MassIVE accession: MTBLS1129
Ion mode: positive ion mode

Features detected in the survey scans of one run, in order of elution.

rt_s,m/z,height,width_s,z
433,261.643,8.1e3,3,-
433,734.566,8.0e3,7,-
433,926.551,7.1e3,3,1
433,468.105,7.1e3,3,-
433,785.578,6.4e3,4,-
433,736.929,5.9e3,2,2
433,427.257,5.4e3,2,-
434,522.248,2.7e4,5,1
434,244.654,8.3e3,4,2
434,283.137,7.8e3,6,-
434,991.616,6.9e3,4,-
434,460.413,6.8e3,3,1
434,282.143,7.7e3,5,-
434,283.141,7.7e3,3,-
434,528.326,6.8e3,3,-
434,508.604,1.7e4,2,-
434,456.404,1.1e4,3,-
434,507.329,6.0e3,3,2
435,265.170,9.5e3,3,-
435,441.780,6.2e3,3,-
435,274.168,5.4e3,4,-
435,379.283,2.2e4,3,1
435,510.622,1.4e4,3,-
435,473.299,7.4e3,4,-
435,274.673,1.2e4,3,2
435,380.283,5.0e3,4,-
436,482.418,1.0e4,2,1
436,401.264,9.4e3,3,1
436,209.118,6.9e3,4,2
436,752.515,5.4e3,6,1
436,341.305,3.7e4,12,-
436,282.635,2.1e4,9,-
436,564.262,2.0e4,10,1
436,727.567,2.0e4,8,-
436,867.542,1.0e4,4,1
436,354.294,6.4e3,13,-
436,893.555,5.4e3,4,1
436,234.040,5.4e3,3,-
436,421.269,6.2e3,15,-
436,485.110,6.0e3,3,1
436,752.528,5.4e3,2,-
437,104.106,1.4e4,8,-
437,317.178,1.9e4,3,1
437,560.368,1.2e4,3,1
437,335.150,1.1e4,3,1
437,768.581,7.3e3,10,-
437,526.549,6.1e3,6,-
437,261.223,8.8e3,4,-
437,342.307,7.2e3,14,-
438,598.383,1.9e4,3,1
438,538.386,1.8e4,4,1
438,528.319,8.2e3,13,-
438,582.232,5.9e3,14,1
438,570.275,5.7e3,14,-
438,751.410,7.1e3,3,-
439,265.650,1.3e4,4,2
439,487.246,6.8e3,4,-
439,492.572,3.6e4,3,1
439,320.330,7.1e3,4,1
439,413.265,6.6e3,3,-
439,189.128,7.6e3,3,2
439,442.788,6.4e3,3,2
440,245.227,3.8e4,3,1
440,355.286,3.6e4,3,1
440,439.233,3.3e4,3,1
440,534.387,1.4e4,4,1
440,374.257,1.3e4,3,2
440,189.131,8.5e3,3,2
440,319.194,8.4e3,4,1
440,423.259,6.8e3,3,1
440,206.107,5.8e3,4,2
440,456.226,5.3e3,3,1
440,393.231,5.1e3,3,-
440,245.224,3.4e4,4,-
440,558.386,9.0e3,4,-
440,427.288,8.5e3,3,-
441,702.536,6.0e3,5,-
442,90.507,2.3e4,30,-
442,326.305,1.4e4,5,1
442,99.512,7.5e3,29,-
442,184.985,7.5e3,11,-
443,361.234,1.2e4,17,-
443,553.328,6.9e3,18,1
443,91.505,8.8e3,30,-
443,143.959,6.3e3,12,-
443,658.509,5.3e3,3,1
443,574.310,6.6e3,17,1
443,142.979,6.0e3,13,-
444,552.329,2.5e4,12,-
444,428.334,5.2e3,11,1
444,305.248,5.1e3,3,-
444,217.104,6.2e3,15,-
444,735.415,2.4e4,2,1
444,399.769,7.1e3,27,-
444,614.481,6.4e3,3,1
444,496.339,1.2e4,5,1
445,265.650,6.2e3,3,-
445,494.356,2.1e4,4,1
445,492.572,1.5e4,3,-
445,730.524,6.8e3,4,-
445,570.460,6.5e3,3,1
446,538.386,4.2e4,3,1
446,199.188,8.0e3,30,-
447,560.370,2.4e4,4,1
447,536.410,2.1e4,5,-
447,735.393,1.0e4,3,-
447,768.581,2.8e4,3,1
447,558.387,1.8e4,3,1
447,383.166,1.8e4,4,1
447,778.535,1.6e4,3,1
447,215.179,1.2e4,3,-
447,782.845,1.2e4,3,-
447,717.411,1.1e4,3,1
447,245.154,8.5e3,3,-
447,835.660,7.5e3,4,-
447,526.428,7.3e3,4,1
447,741.531,6.6e3,4,-
447,131.085,5.9e3,3,-
447,742.557,5.8e3,4,-
447,737.387,5.3e3,3,1
447,145.100,5.1e3,3,-
448,293.228,3.8e4,3,1
448,766.569,1.2e4,3,1
448,728.567,1.2e4,4,-
448,259.170,1.2e4,3,-
448,269.224,1.1e4,3,1
448,128.061,1.0e4,3,-
448,115.053,1.0e4,3,-
448,754.535,9.7e3,3,1
448,540.341,9.6e3,3,-
448,389.179,8.7e3,3,1
448,247.167,8.6e3,4,-
448,273.183,8.5e3,3,-
448,850.551,7.6e3,3,1
448,287.201,7.6e3,3,-
448,233.152,7.4e3,3,-
448,723.432,7.3e3,2,-
448,283.206,6.9e3,2,-
448,175.147,6.9e3,3,-
448,796.587,6.1e3,4,-
448,161.131,5.8e3,3,-
448,201.164,5.7e3,3,-
448,207.137,5.6e3,3,-
448,382.165,4.9e3,3,-
448,439.219,4.8e3,17,-
448,269.227,1.1e4,3,1
448,623.346,6.5e3,4,-
448,427.306,6.4e3,5,-
448,730.536,5.4e3,3,-
448,482.404,5.4e3,3,-
448,584.402,1.3e4,3,1
448,522.357,6.6e3,5,-
449,502.328,9.1e3,5,-
449,562.422,2.5e4,4,1
449,435.180,7.6e3,5,-
450,564.403,7.8e3,4,1
450,679.420,6.2e3,3,1
450,744.589,8.1e3,14,-
450,443.334,5.6e3,3,-
450,146.980,5.1e3,30,-
450,173.130,8.9e3,1,-
450,151.033,7.2e3,2,-
451,256.263,2.0e4,4,1
451,343.286,1.6e4,16,1
451,123.090,4.9e3,17,-
451,214.090,3.8e4,30,1
451,229.139,5.7e3,3,-
451,354.287,5.3e3,10,-
452,311.151,2.4e4,2,1
452,352.177,2.4e4,2,1
452,255.232,1.4e4,3,-
452,381.299,6.4e3,3,-
452,219.210,3.8e4,2,-
452,334.205,1.0e4,2,-
452,318.229,9.1e3,2,-
452,293.179,8.8e3,2,-
453,377.185,1.9e4,3,2
453,753.359,9.0e3,3,1
453,714.950,5.4e3,2,-
453,714.737,3.7e4,2,1
453,473.412,3.3e4,2,-
453,368.198,3.3e4,3,2
453,735.671,2.3e4,2,-
453,325.138,1.3e4,3,1
453,378.183,9.3e3,3,2
453,360.210,9.0e3,2,-
453,585.311,5.0e3,3,-
454,159.076,2.7e4,3,-
454,804.397,1.7e4,3,1
454,529.253,1.1e4,3,1
454,721.553,7.4e3,2,-
454,703.447,1.0e4,3,1
454,777.376,8.6e3,3,-
454,757.375,8.5e3,4,1
454,510.450,6.2e3,2,1
454,629.546,7.4e3,11,1
454,625.520,6.1e3,10,-
454,510.317,5.7e3,11,-
455,128.062,2.0e4,3,-
455,712.453,1.1e4,2,-
455,191.179,1.0e4,4,-
455,717.892,9.8e3,2,-
455,141.068,9.2e3,3,-
455,365.160,8.3e3,3,-
455,633.518,8.1e3,4,1
455,263.198,7.8e3,3,-
455,207.137,3.8e4,3,1
455,118.065,3.4e4,10,-
455,217.158,2.2e4,3,1
455,245.224,2.1e4,4,-
455,115.053,2.0e4,3,-
455,223.170,1.7e4,4,1
455,171.116,1.6e4,2,-
455,131.085,1.6e4,3,1
455,185.130,1.5e4,3,-
455,199.146,1.3e4,2,-
455,346.271,1.2e4,3,-
455,609.488,1.1e4,3,1
455,546.353,1.1e4,4,1
455,175.147,1.0e4,3,-
455,129.069,9.9e3,3,-
455,145.101,9.6e3,3,-
455,307.666,9.2e3,2,-
455,117.069,8.3e3,3,-
455,119.085,8.1e3,3,-
455,243.210,8.0e3,4,-
455,173.132,7.7e3,3,-
455,167.106,7.6e3,4,-
455,157.100,7.5e3,3,-
455,133.100,7.5e3,4,-
455,755.367,7.4e3,4,1
455,163.148,7.3e3,3,-
455,137.132,6.8e3,4,-
455,143.085,6.2e3,3,-
455,241.194,6.1e3,3,-
455,231.176,6.0e3,3,-
455,227.180,5.9e3,3,-
455,575.504,5.8e3,8,-
455,378.298,5.4e3,8,-
455,168.080,5.2e3,3,-
455,544.342,5.1e3,2,-
455,578.525,5.0e3,3,-
455,327.217,3.7e4,4,1
455,359.165,2.8e4,4,-
455,203.179,1.9e4,3,1
455,687.389,1.8e4,4,1
455,249.185,1.6e4,3,-
455,177.163,1.1e4,4,1
455,135.117,1.1e4,4,-
455,189.126,1.1e4,4,-
455,161.131,1.0e4,4,-
455,121.100,9.8e3,4,-
455,105.069,9.6e3,3,-
455,91.054,9.4e3,3,-
455,193.122,9.2e3,4,-
455,739.397,9.2e3,3,-
455,151.147,7.9e3,4,-
455,149.095,7.6e3,3,-
455,213.164,7.4e3,3,-
455,187.146,6.8e3,3,-
455,308.714,6.6e3,2,-
455,231.173,6.0e3,3,-
455,205.195,6.0e3,3,-
455,584.405,5.8e3,3,-
455,181.120,5.4e3,4,-
456,627.531,1.9e4,8,1
456,605.549,1.6e4,5,1
456,675.431,1.2e4,4,1
456,209.153,1.1e4,4,-
456,795.595,8.7e3,4,-
456,670.420,6.2e3,5,-
456,599.501,5.8e3,5,1
456,502.327,1.8e4,3,1
456,603.533,1.7e4,11,1
456,577.517,1.3e4,5,1
456,725.830,9.8e3,3,-
456,411.177,7.5e3,5,1
456,700.517,7.1e3,4,-
456,802.534,6.6e3,2,-
456,792.562,6.1e3,4,-
456,601.517,5.4e3,13,-
456,740.549,5.2e3,2,-
456,676.429,5.1e3,3,-
456,358.166,5.0e3,2,-
456,417.199,9.2e3,4,1
456,732.550,8.5e3,31,-
456,360.167,5.2e3,2,-
456,428.323,5.0e3,6,-
457,282.277,3.6e4,4,1
457,313.272,3.1e4,2,1
457,762.589,3.0e4,8,-
457,669.414,1.6e4,6,-
457,369.424,1.3e4,4,-
457,171.137,1.1e4,2,-
457,730.540,9.7e3,4,-
457,749.520,7.2e3,3,-
457,745.593,6.7e3,37,-
457,788.614,3.9e4,11,-
457,282.281,3.7e4,3,1
457,734.567,1.5e4,15,-
457,544.372,1.1e4,4,1
457,813.680,1.1e4,10,1
457,824.558,7.7e3,3,-
457,420.331,7.0e3,3,-
457,703.844,5.7e3,10,-
458,123.091,4.9e3,4,-
458,577.414,1.1e4,3,-
459,369.210,3.5e4,2,1
459,313.256,3.3e4,2,1
459,331.593,1.3e4,2,-
459,385.180,1.0e4,4,1
459,295.242,7.4e3,2,-
459,247.167,7.3e3,3,-
459,353.232,6.6e3,3,-
459,370.210,5.8e3,2,-
460,628.433,7.8e3,2,-
460,506.359,1.7e4,3,1
460,574.384,1.5e4,3,1
460,760.863,1.2e4,8,-
460,443.213,1.1e4,3,1
460,437.192,1.0e4,7,-
460,184.072,2.2e4,48,-
460,546.485,1.2e4,3,1
460,824.551,1.0e4,9,-
460,552.325,9.0e3,4,-
460,650.413,8.6e3,3,1
460,610.418,8.2e3,3,1
460,575.501,5.9e3,5,-
460,625.515,5.4e3,6,1
460,718.572,4.9e3,30,-
461,376.318,3.6e4,4,1
461,341.304,3.0e4,10,1
461,746.598,3.0e4,18,1
461,834.593,2.8e4,4,-
461,189.163,1.8e4,3,-
461,744.589,1.7e4,10,-
461,343.285,1.6e4,11,2
461,565.312,1.5e4,9,1
461,749.517,1.3e4,4,-
461,730.538,1.3e4,30,-
461,793.547,1.1e4,4,-
461,792.581,1.1e4,4,-
461,133.100,1.0e4,3,-
461,259.242,7.8e3,3,-
461,877.570,6.8e3,5,-
461,711.537,6.3e3,3,1
461,776.547,5.3e3,3,-
461,561.494,4.9e3,3,-
461,528.341,4.9e3,4,-
461,766.569,4.2e4,4,1
461,794.590,4.0e4,4,1
461,725.830,2.9e4,4,1
461,583.322,2.6e4,9,1
461,835.659,2.5e4,4,1
461,742.556,2.1e4,4,1
461,723.494,2.0e4,4,-
461,175.148,2.0e4,3,1
461,724.515,1.8e4,4,-
461,741.532,1.8e4,5,-
461,790.558,1.8e4,4,1
461,161.132,1.6e4,3,-
461,816.582,1.4e4,4,1
461,808.867,1.4e4,4,-
461,772.610,1.4e4,10,1
461,789.619,1.4e4,10,-
461,518.319,1.3e4,4,1
461,149.132,1.2e4,3,-
461,207.172,1.2e4,3,1
461,546.353,1.1e4,3,-
461,750.533,1.0e4,5,1
461,179.141,1.0e4,4,-
461,221.227,9.6e3,2,-
461,344.242,9.6e3,4,1
461,119.085,8.6e3,3,-
461,588.437,8.5e3,4,1
461,105.069,8.0e3,3,-
461,165.126,7.2e3,3,-
461,818.596,7.0e3,4,-
461,783.068,7.0e3,3,-
461,341.159,6.9e3,4,-
461,722.504,6.8e3,6,-
461,303.217,6.4e3,4,1
461,109.101,6.1e3,3,-
461,403.282,5.9e3,3,-
461,720.576,5.6e3,7,-
461,123.117,5.4e3,2,-
461,325.211,4.0e4,4,1
461,469.230,3.3e4,3,1
461,319.194,3.2e4,4,1
461,447.248,2.7e4,5,-
461,335.165,2.4e4,4,1
461,854.562,2.0e4,4,1
461,666.480,1.9e4,4,1
461,413.265,1.8e4,18,1
461,748.524,1.6e4,5,-
461,407.254,1.5e4,8,1
461,163.148,1.3e4,3,-
461,193.157,1.2e4,3,-
461,536.371,1.1e4,3,-
461,764.541,1.1e4,4,1
